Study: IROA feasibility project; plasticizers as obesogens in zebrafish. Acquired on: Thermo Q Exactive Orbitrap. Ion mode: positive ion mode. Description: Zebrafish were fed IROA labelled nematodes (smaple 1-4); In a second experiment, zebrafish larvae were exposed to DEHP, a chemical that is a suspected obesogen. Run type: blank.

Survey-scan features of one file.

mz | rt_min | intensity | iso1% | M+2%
454.374 | 13.47 | 2.1e4 | - | -
83.056 | 13.47 | 1.8e4 | - | -
434.179 | 13.47 | 1.7e4 | - | -
182.190 | 13.48 | 4.7e4 | 13 | -
85.101 | 13.48 | 3.9e4 | - | -
107.070 | 13.48 | 3.1e4 | - | -
264.253 | 13.48 | 3.3e4 | - | -
277.178 | 13.48 | 1.6e4 | - | -
255.232 | 13.50 | 2.5e4 | - | -
394.327 | 13.51 | 2.9e4 | 26 | -
372.345 | 13.51 | 1.9e4 | - | -
185.153 | 13.51 | 1.2e5 | 10 | -
89.506 | 13.51 | 5.9e4 | - | -
167.142 | 13.51 | 5.0e4 | - | -
211.169 | 13.51 | 3.7e4 | - | -
410.348 | 13.51 | 3.1e4 | 24 | -
249.184 | 13.52 | 8.7e4 | 16 | -
181.064 | 13.52 | 3.9e4 | - | -
377.207 | 13.52 | 2.6e4 | - | -
772.581 | 13.52 | 2.9e4 | - | -
380.335 | 13.52 | 2.5e4 | - | -
155.143 | 13.52 | 1.9e4 | - | -
79.018 | 13.53 | 8.4e4 | - | -
355.223 | 13.53 | 6.1e4 | 20 | -
773.577 | 13.54 | 1.7e4 | - | -
301.141 | 13.54 | 2.5e4 | - | -
323.123 | 13.54 | 1.6e4 | - | -
183.065 | 13.56 | 1.7e4 | - | -
155.070 | 13.56 | 6.0e4 | - | -
90.507 | 13.56 | 4.1e4 | - | -
132.531 | 13.56 | 2.6e4 | - | -
221.117 | 13.56 | 2.0e4 | - | -
165.054 | 13.56 | 1.9e4 | - | -
149.059 | 13.57 | 1.1e5 | 12 | -
336.309 | 13.57 | 6.0e4 | 20 | -
315.122 | 13.57 | 4.1e4 | 17 | -
332.148 | 13.57 | 3.3e4 | - | -
329.208 | 13.57 | 1.7e4 | - | -
229.143 | 13.58 | 7.2e4 | - | -
322.293 | 13.58 | 4.0e4 | 23 | -
251.124 | 13.58 | 3.4e4 | - | -
300.289 | 13.58 | 3.0e4 | - | -
151.096 | 13.58 | 2.3e4 | - | -
322.271 | 13.58 | 8.5e4 | 22 | -
79.018 | 13.58 | 7.4e4 | - | -
282.279 | 13.58 | 7.3e4 | 23 | -
366.320 | 13.59 | 3.4e4 | - | -
173.078 | 13.59 | 1.7e4 | - | -
430.885 | 13.59 | 2.3e4 | - | -
371.277 | 13.59 | 1.7e4 | - | -
79.018 | 13.60 | 8.0e4 | - | -
89.506 | 13.60 | 5.6e4 | - | -
82.022 | 13.60 | 3.1e4 | - | -
83.056 | 13.60 | 1.9e4 | - | -
432.886 | 13.60 | 1.9e4 | - | -
70.013 | 13.61 | 8.4e4 | - | -
181.159 | 13.61 | 4.9e4 | - | -
231.138 | 13.61 | 1.9e4 | - | -
309.205 | 13.61 | 1.9e4 | - | -
437.204 | 13.62 | 7.0e4 | 25 | 13
457.301 | 13.62 | 7.0e4 | 30 | -
430.292 | 13.62 | 4.9e4 | 21 | -
275.221 | 13.62 | 2.2e4 | - | -
499.314 | 13.62 | 4.1e4 | 35 | -
239.615 | 13.62 | 3.3e4 | - | -
299.161 | 13.62 | 2.3e4 | - | -
255.232 | 13.62 | 2.3e4 | - | -
309.182 | 13.62 | 1.7e4 | - | -
271.227 | 13.63 | 6.5e4 | 16 | -
305.267 | 13.63 | 2.4e4 | - | -
257.210 | 13.63 | 1.8e4 | - | -
89.506 | 13.64 | 5.3e4 | - | -
84.058 | 13.64 | 3.6e4 | - | -
178.111 | 13.64 | 2.7e4 | - | -
83.040 | 13.64 | 2.2e4 | - | -
264.253 | 13.66 | 1.2e5 | 15 | -
107.070 | 13.66 | 3.6e4 | - | -
292.283 | 13.66 | 2.3e4 | - | -
164.930 | 13.66 | 2.1e4 | - | -
117.070 | 13.67 | 3.5e4 | - | -
153.127 | 13.68 | 3.7e4 | - | -
346.332 | 13.68 | 3.0e4 | - | -
159.138 | 13.68 | 4.0e4 | - | -
170.096 | 13.70 | 3.8e4 | - | -
177.054 | 13.70 | 3.0e4 | - | -
273.109 | 13.70 | 3.0e4 | - | -
251.126 | 13.70 | 4.9e4 | 17 | -
89.506 | 13.71 | 4.9e4 | - | -
101.060 | 13.71 | 2.1e4 | - | -
322.271 | 13.72 | 7.8e4 | 21 | -
282.279 | 13.72 | 6.6e4 | 22 | -
349.294 | 13.72 | 1.6e4 | - | -
240.232 | 13.73 | 9.0e4 | - | -
265.215 | 13.73 | 3.5e4 | - | -
300.289 | 13.73 | 1.9e4 | - | -
394.327 | 13.73 | 1.6e4 | - | -
211.205 | 13.73 | 4.4e4 | 19 | -
397.292 | 13.73 | 2.5e4 | - | -
287.198 | 13.73 | 2.3e4 | - | -
79.018 | 13.74 | 6.3e4 | - | -
271.227 | 13.74 | 5.8e4 | - | -
357.299 | 13.74 | 2.7e4 | - | -
345.167 | 13.74 | 1.7e4 | - | -
263.163 | 13.74 | 1.7e4 | - | -
83.056 | 13.75 | 2.6e4 | - | -
82.022 | 13.76 | 2.2e4 | - | -
89.506 | 13.76 | 5.1e4 | - | -
117.070 | 13.77 | 4.7e4 | - | -
424.327 | 13.77 | 1.6e4 | 44 | -
297.242 | 13.78 | 3.0e4 | - | -
338.230 | 13.78 | 2.7e4 | - | -
830.621 | 13.78 | 1.9e4 | - | -
316.247 | 13.78 | 1.9e4 | - | -
241.235 | 13.78 | 1.9e4 | - | -
214.216 | 13.78 | 1.7e4 | - | -
255.232 | 13.78 | 4.6e4 | 16 | -
89.506 | 13.79 | 4.7e4 | - | -
257.190 | 13.79 | 1.9e4 | - | -
319.223 | 13.79 | 1.8e4 | - | -
325.143 | 13.79 | 1.2e5 | 23 | -
370.201 | 13.79 | 9.2e4 | 23 | -
356.184 | 13.79 | 3.7e4 | - | -
197.095 | 13.80 | 9.8e4 | 15 | -
363.099 | 13.80 | 3.0e4 | - | -
82.022 | 13.80 | 2.6e4 | - | -
342.170 | 13.80 | 1.6e4 | - | -
70.013 | 13.80 | 7.3e4 | - | -
84.058 | 13.81 | 3.6e4 | - | -
267.195 | 13.81 | 3.4e4 | - | -
221.117 | 13.82 | 7.6e4 | - | -
277.178 | 13.82 | 4.1e4 | 19 | -
294.206 | 13.82 | 1.8e4 | - | -
85.076 | 13.82 | 4.8e4 | - | -
437.193 | 13.83 | 2.0e4 | - | -
258.242 | 13.83 | 3.3e4 | - | -
219.174 | 13.84 | 8.5e4 | 15 | -
237.184 | 13.84 | 5.2e4 | - | -
125.060 | 13.84 | 4.1e4 | - | -
260.200 | 13.84 | 4.0e4 | 20 | -
163.111 | 13.84 | 2.6e4 | - | -
410.348 | 13.84 | 1.8e4 | - | -
293.209 | 13.84 | 1.7e4 | - | -
89.506 | 13.84 | 4.8e4 | - | -
210.167 | 13.85 | 2.4e4 | - | -
444.331 | 13.85 | 2.1e4 | - | -
79.018 | 13.86 | 6.1e4 | - | -
90.507 | 13.87 | 4.3e4 | - | -
83.041 | 13.87 | 2.4e4 | - | -
261.241 | 13.87 | 1.6e4 | - | -
79.018 | 13.87 | 5.8e4 | - | -
357.299 | 13.87 | 2.5e4 | - | -
82.022 | 13.87 | 2.1e4 | - | -
397.292 | 13.87 | 2.0e4 | - | -
193.158 | 13.88 | 3.3e4 | - | -
704.206 | 13.89 | 1.7e4 | - | -
83.056 | 13.89 | 2.7e4 | - | -
436.170 | 13.89 | 1.8e4 | - | -
445.254 | 13.90 | 1.1e5 | 29 | -
406.139 | 13.90 | 7.3e4 | 37 | 22
427.068 | 13.90 | 7.3e4 | 35 | 27
405.262 | 13.90 | 7.1e4 | 33 | -
420.155 | 13.90 | 4.4e4 | - | -
421.157 | 13.90 | 2.1e4 | - | -
223.063 | 13.90 | 1.4e5 | - | -
190.071 | 13.90 | 9.9e4 | - | -
167.055 | 13.90 | 9.3e4 | - | -
149.045 | 13.90 | 6.4e4 | - | -
234.545 | 13.90 | 2.5e4 | 50 | -
224.063 | 13.90 | 2.2e4 | - | -
281.247 | 13.91 | 3.3e4 | 20 | -
355.068 | 13.91 | 2.6e4 | - | -
266.150 | 13.91 | 4.2e4 | - | -
366.320 | 13.91 | 2.9e4 | - | -
243.135 | 13.91 | 2.7e4 | - | -
365.152 | 13.91 | 2.4e4 | - | -
79.018 | 13.92 | 5.7e4 | - | -
321.239 | 13.92 | 2.9e4 | - | -
400.306 | 13.92 | 2.7e4 | - | -
315.251 | 13.92 | 2.5e4 | - | -
271.227 | 13.92 | 4.6e4 | - | -
89.506 | 13.92 | 4.0e4 | - | -
235.168 | 13.92 | 2.7e4 | - | -
299.257 | 13.92 | 2.4e4 | - | -
84.058 | 13.93 | 3.8e4 | - | -
221.153 | 13.93 | 3.1e4 | - | -
498.400 | 13.93 | 2.2e4 | - | -
245.174 | 13.94 | 2.0e4 | - | -
231.138 | 13.94 | 1.6e4 | - | -
83.041 | 13.94 | 2.4e4 | - | -
79.018 | 13.95 | 5.2e4 | - | -
108.518 | 13.95 | 2.6e4 | - | -
255.232 | 13.96 | 6.0e4 | 21 | -
327.250 | 13.97 | 6.3e4 | 18 | -
322.293 | 13.97 | 6.3e4 | 22 | -
305.267 | 13.97 | 6.0e4 | 23 | -
237.184 | 13.97 | 5.5e4 | 16 | -
361.234 | 13.97 | 2.0e4 | - | -
356.279 | 13.97 | 2.0e4 | - | -
272.257 | 13.98 | 4.2e4 | - | -
225.221 | 13.98 | 5.1e4 | 14 | -
89.506 | 13.98 | 4.8e4 | - | -
258.242 | 13.98 | 3.1e4 | - | -
83.039 | 13.98 | 1.8e4 | - | -
454.375 | 13.99 | 3.2e4 | 33 | -
82.022 | 13.99 | 2.2e4 | - | -
709.168 | 13.99 | 2.6e4 | - | -
90.507 | 14.01 | 3.7e4 | - | -
225.184 | 14.01 | 2.6e4 | - | -
342.169 | 14.01 | 1.7e4 | - | -
279.103 | 14.01 | 1.7e4 | - | -
293.174 | 14.02 | 2.8e4 | - | -
263.197 | 14.03 | 1.9e4 | - | -
207.137 | 14.03 | 1.8e4 | - | -
271.227 | 14.04 | 4.2e4 | 18 | -
191.086 | 14.05 | 2.2e4 | - | -
197.153 | 14.05 | 4.1e4 | - | -
410.348 | 14.06 | 7.7e4 | 29 | -
707.166 | 14.06 | 4.6e4 | 66 | -
704.211 | 14.06 | 3.4e4 | 48 | -
229.086 | 14.06 | 3.0e4 | 12 | -
317.208 | 14.06 | 3.0e4 | 32 | -
415.302 | 14.06 | 2.9e4 | - | -
393.318 | 14.06 | 1.6e4 | - | -
153.090 | 14.07 | 1.2e5 | 10 | -
434.464 | 14.07 | 1.7e4 | - | -
702.212 | 14.08 | 6.3e4 | 68 | -
200.201 | 14.08 | 2.3e4 | - | -
327.076 | 14.08 | 6.1e4 | 24 | -
89.506 | 14.09 | 3.8e4 | - | -
83.080 | 14.09 | 2.6e4 | - | -
90.977 | 14.09 | 8.6e4 | - | -
83.056 | 14.09 | 2.4e4 | - | -
267.232 | 14.10 | 1.8e4 | - | -
84.058 | 14.11 | 4.2e4 | - | -
207.174 | 14.11 | 3.2e4 | - | -
634.453 | 14.11 | 2.0e4 | 38 | -
79.018 | 14.11 | 4.9e4 | - | -
258.279 | 14.11 | 2.8e4 | - | -
634.447 | 14.11 | 2.0e4 | 37 | -
335.217 | 14.12 | 2.5e4 | - | -
82.022 | 14.13 | 1.9e4 | - | -
261.242 | 14.14 | 1.1e5 | 16 | -
371.277 | 14.14 | 8.7e4 | 22 | -
121.086 | 14.14 | 2.1e4 | - | -
349.294 | 14.14 | 9.4e4 | 23 | -
295.226 | 14.14 | 4.5e4 | - | -
83.056 | 14.14 | 2.4e4 | - | -
300.289 | 14.15 | 4.7e4 | 22 | -
278.269 | 14.15 | 2.3e4 | - | -
385.201 | 14.15 | 5.0e4 | 20 | -
90.507 | 14.15 | 3.5e4 | - | -
253.215 | 14.15 | 3.3e4 | - | -
325.236 | 14.15 | 2.3e4 | - | -
271.227 | 14.16 | 3.6e4 | 20 | -
272.294 | 14.16 | 2.9e4 | 24 | -
85.076 | 14.16 | 7.5e4 | - | -
256.263 | 14.17 | 3.5e4 | - | -
199.169 | 14.17 | 9.1e4 | 13 | -
181.159 | 14.18 | 3.4e4 | - | -
590.426 | 14.18 | 3.0e4 | 33 | -
90.507 | 14.18 | 2.9e4 | - | -
316.319 | 14.18 | 7.2e4 | 26 | -
265.178 | 14.18 | 1.7e4 | - | -
269.247 | 14.18 | 1.6e4 | - | -
364.246 | 14.19 | 2.2e4 | - | -
169.159 | 14.19 | 2.1e4 | - | -
335.234 | 14.19 | 8.2e4 | 19 | -
337.211 | 14.19 | 8.0e4 | 21 | -
208.099 | 14.19 | 2.4e4 | - | -
199.093 | 14.19 | 2.0e4 | - | -
255.232 | 14.20 | 9.0e4 | 17 | -
306.205 | 14.20 | 7.8e4 | 19 | -
336.215 | 14.20 | 7.1e4 | - | -
320.221 | 14.20 | 5.3e4 | - | -
340.188 | 14.20 | 4.6e4 | 31 | -
219.606 | 14.20 | 4.6e4 | 24 | -
175.112 | 14.20 | 4.5e4 | - | -
262.143 | 14.20 | 3.9e4 | 28 | -
181.086 | 14.20 | 3.4e4 | - | -
83.080 | 14.20 | 3.4e4 | - | -
165.054 | 14.20 | 3.0e4 | - | -
142.948 | 14.20 | 3.0e4 | - | -
121.065 | 14.20 | 2.0e4 | - | -
237.221 | 14.20 | 1.6e4 | - | -
163.075 | 14.20 | 4.0e4 | - | -
82.022 | 14.20 | 1.9e4 | - | -
179.107 | 14.20 | 1.8e4 | - | -
85.076 | 14.21 | 5.9e4 | - | -
198.601 | 14.21 | 2.1e4 | - | -
213.185 | 14.22 | 6.7e4 | 14 | -
350.326 | 14.22 | 2.1e4 | - | -
207.174 | 14.22 | 3.0e4 | - | -
83.040 | 14.23 | 3.0e4 | - | -
546.401 | 14.24 | 4.0e4 | 29 | -
383.204 | 14.24 | 2.3e4 | - | -
361.221 | 14.24 | 1.6e4 | - | -
259.189 | 14.24 | 3.3e4 | - | -
281.172 | 14.24 | 2.2e4 | - | -
272.257 | 14.24 | 1.8e4 | - | -
89.506 | 14.25 | 4.1e4 | - | -
90.507 | 14.25 | 2.9e4 | - | -
433.980 | 14.25 | 1.7e4 | - | -
335.217 | 14.25 | 2.2e4 | - | -
83.056 | 14.26 | 3.1e4 | - | -
325.236 | 14.26 | 3.1e4 | - | -
265.252 | 14.26 | 2.0e4 | - | -
283.262 | 14.27 | 1.1e5 | 19 | -
123.049 | 14.27 | 2.8e4 | - | -
365.135 | 14.28 | 8.4e4 | 22 | -
163.075 | 14.28 | 8.9e4 | 13 | -
343.154 | 14.28 | 3.9e4 | 21 | -
233.190 | 14.29 | 6.7e4 | 21 | -
218.153 | 14.29 | 5.8e4 | - | -
251.200 | 14.29 | 3.7e4 | 21 | -
281.247 | 14.30 | 4.7e4 | 16 | -
321.240 | 14.30 | 3.8e4 | - | -
265.178 | 14.30 | 2.1e4 | - | -
107.070 | 14.30 | 2.1e4 | - | -
299.257 | 14.30 | 1.6e4 | - | -
278.268 | 14.31 | 9.2e4 | 22 | -
502.371 | 14.31 | 5.1e4 | - | -
89.506 | 14.31 | 4.3e4 | - | -
253.143 | 14.31 | 2.0e4 | - | -
295.225 | 14.32 | 4.1e4 | - | -
271.226 | 14.32 | 2.7e4 | - | -
83.056 | 14.32 | 2.5e4 | - | -
90.507 | 14.33 | 3.2e4 | - | -
85.076 | 14.34 | 5.9e4 | - | -
286.273 | 14.34 | 4.9e4 | 23 | -
314.304 | 14.34 | 1.9e4 | - | -
291.229 | 14.34 | 1.1e5 | 19 | -
434.465 | 14.34 | 2.2e4 | 30 | -
283.262 | 14.36 | 6.2e4 | 22 | -
177.164 | 14.36 | 3.0e4 | - | -
195.174 | 14.36 | 6.0e4 | 13 | -
251.164 | 14.36 | 3.0e4 | - | -
702.534 | 14.36 | 1.8e4 | - | -
463.300 | 14.36 | 2.7e4 | 36 | -
350.303 | 14.36 | 2.6e4 | - | -
380.335 | 14.36 | 1.9e4 | - | -
458.346 | 14.37 | 8.7e4 | 30 | -
325.236 | 14.37 | 2.9e4 | - | -
349.158 | 14.37 | 1.7e4 | - | -
286.236 | 14.39 | 3.2e4 | - | -
291.194 | 14.40 | 2.8e4 | - | -
269.211 | 14.40 | 3.1e4 | - | -
531.385 | 14.40 | 1.6e4 | - | -
433.989 | 14.41 | 2.3e4 | - | -
503.376 | 14.41 | 1.7e4 | - | -
132.531 | 14.41 | 2.6e4 | - | -
90.507 | 14.42 | 4.0e4 | - | -
658.507 | 14.42 | 3.5e4 | 46 | -
311.164 | 14.43 | 2.0e4 | - | -
321.239 | 14.43 | 1.8e4 | - | -
85.076 | 14.44 | 6.6e4 | - | -
414.322 | 14.44 | 1.4e5 | 28 | -
81.520 | 14.44 | 1.3e5 | - | -
300.288 | 14.44 | 6.0e4 | 21 | -
419.278 | 14.44 | 5.9e4 | 27 | -
299.200 | 14.44 | 4.1e4 | - | -
397.294 | 14.44 | 3.7e4 | - | -
224.183 | 14.44 | 2.7e4 | - | -
281.247 | 14.44 | 2.7e4 | - | -
316.319 | 14.45 | 5.9e4 | 20 | -
91.028 | 14.45 | 2.5e4 | - | -
556.440 | 14.45 | 2.1e4 | 28 | -
350.303 | 14.45 | 6.8e4 | 21 | -
310.309 | 14.46 | 7.1e4 | 21 | -
328.320 | 14.46 | 5.4e4 | 36 | 22
241.215 | 14.46 | 4.1e4 | - | -
265.252 | 14.46 | 4.3e4 | - | -
272.257 | 14.46 | 2.0e4 | - | -
242.248 | 14.47 | 1.6e4 | - | -
119.086 | 14.47 | 2.9e4 | - | -
81.520 | 14.48 | 1.2e5 | - | -
614.484 | 14.48 | 7.8e4 | - | -
70.013 | 14.48 | 3.1e4 | - | -
433.999 | 14.48 | 2.2e4 | - | -
221.153 | 14.48 | 5.7e4 | - | -
415.208 | 14.49 | 3.0e4 | - | -
83.056 | 14.50 | 2.7e4 | - | -
615.487 | 14.50 | 2.4e4 | - | -
89.506 | 14.50 | 3.4e4 | - | -
370.295 | 14.51 | 1.3e5 | 28 | -
375.251 | 14.51 | 8.4e4 | 29 | -
227.128 | 14.51 | 4.5e4 | 17 | -
512.413 | 14.51 | 3.7e4 | 33 | -
253.215 | 14.52 | 3.3e4 | - | -
271.226 | 14.52 | 2.5e4 | - | -
318.205 | 14.52 | 2.1e4 | - | -
161.096 | 14.53 | 5.5e4 | - | -
219.606 | 14.53 | 1.6e4 | - | -
273.184 | 14.54 | 6.4e4 | - | -
325.236 | 14.54 | 1.9e4 | - | -
272.294 | 14.54 | 2.2e4 | - | -
570.456 | 14.55 | 1.2e5 | 34 | -
319.282 | 14.55 | 3.3e4 | - | -
553.427 | 14.55 | 1.6e4 | - | -
341.266 | 14.56 | 3.9e4 | - | -
336.309 | 14.56 | 3.1e4 | 24 | -
